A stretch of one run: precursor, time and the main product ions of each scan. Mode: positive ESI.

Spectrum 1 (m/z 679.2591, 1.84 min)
       m/z  abundance
  218.8593      0.018
  243.1103      0.026
  278.9947      0.020
  309.0650      0.024
  336.9845      0.021
  337.1016      0.537
  338.0398      0.021
  338.1109      0.115
  364.9478      0.019
  365.1377      1.000
  366.1403      0.237
  367.1188      0.043
  368.1552      0.023
  519.1030      0.024

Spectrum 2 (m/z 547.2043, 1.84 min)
       m/z  abundance
  205.0866      0.045
  233.0465      0.035
  233.0755      0.091
  267.0597      0.036
  283.0262      0.039
  302.8812      0.045
  336.7947      0.054
  337.0424      0.053
  337.1075      1.000
  338.1136      0.239
  347.0978      0.037
  365.1352      0.109
  407.0628      0.036
  434.9991      0.036

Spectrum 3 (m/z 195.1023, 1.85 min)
       m/z  abundance
  109.0630      0.174
  160.9880      0.231
  161.0502      0.165
  172.9791      0.132
  179.0603      0.050
  195.1018      1.000

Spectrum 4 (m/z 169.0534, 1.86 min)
       m/z  abundance
  109.0180      0.106
  141.0513      0.102
  142.0498      0.076
  151.0361      0.081
  165.0994      0.089
  169.0529      1.000

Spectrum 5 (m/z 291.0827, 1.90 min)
       m/z  abundance
   91.0544      0.214
  105.0711      0.214
  123.0475      0.547
  127.0351      0.198
  139.0397      1.000
  161.0557      0.190
  165.0589      0.337
  169.0084      0.317
  169.0424      0.282
  207.0650      0.424
  238.2231      0.171
  259.0174      0.127
  259.1316      0.123
  285.0691      0.167

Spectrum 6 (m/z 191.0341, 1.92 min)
       m/z  abundance
  105.0432      1.000
  111.0763      0.942
  112.1077      0.250
  185.9786      0.308
  191.0356      0.961

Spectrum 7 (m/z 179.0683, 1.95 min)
       m/z  abundance
  109.0794      0.234
  117.0968      0.146
  137.0585      0.114
  179.0721      1.000

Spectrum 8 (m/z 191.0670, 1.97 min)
       m/z  abundance
  156.1112      0.178
  172.1842      0.172
  191.0701      1.000

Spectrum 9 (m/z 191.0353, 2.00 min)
       m/z  abundance
  191.0078      0.104
  191.0475      0.341
  191.0718      1.000

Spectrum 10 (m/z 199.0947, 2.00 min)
       m/z  abundance
   86.0943      0.784
  107.0689      0.500
  155.1046      0.739
  163.0325      0.625
  165.0922      0.898
  167.0747      0.716
  171.0379      0.682
  173.0791      0.500
  174.9708      0.818
  181.0890      1.000
  183.0959      0.909
  183.1334      0.705
  189.0441      0.546
  191.0528      0.773

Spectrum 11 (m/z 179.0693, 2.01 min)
       m/z  abundance
   89.0539      0.178
   97.1026      0.240
  133.0786      0.178
  149.0676      0.116
  159.9618      0.204
  179.0692      1.000

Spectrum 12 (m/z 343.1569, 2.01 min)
       m/z  abundance
   81.0710      0.035
  105.0331      0.168
  149.0697      0.052
  155.0765      0.047
  160.9977      0.050
  163.0774      1.000
  164.0781      0.109
  181.0464      0.039
  183.0637      0.036
  199.0800      0.046
  237.0377      0.043
  325.0998      0.037
  336.2179      0.052
  341.0663      0.036

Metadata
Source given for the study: environmental samples
Instrument: maXis
Run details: material: soil swab near human cadaver; method: reverse phase C18, positive ESI, maXis II; treatment: cadaver decomposition; setting: semi-arid steppe facility
Dataset: Postmortem interval prediction using metabolomics - Soil samples during body decomposition
MassIVE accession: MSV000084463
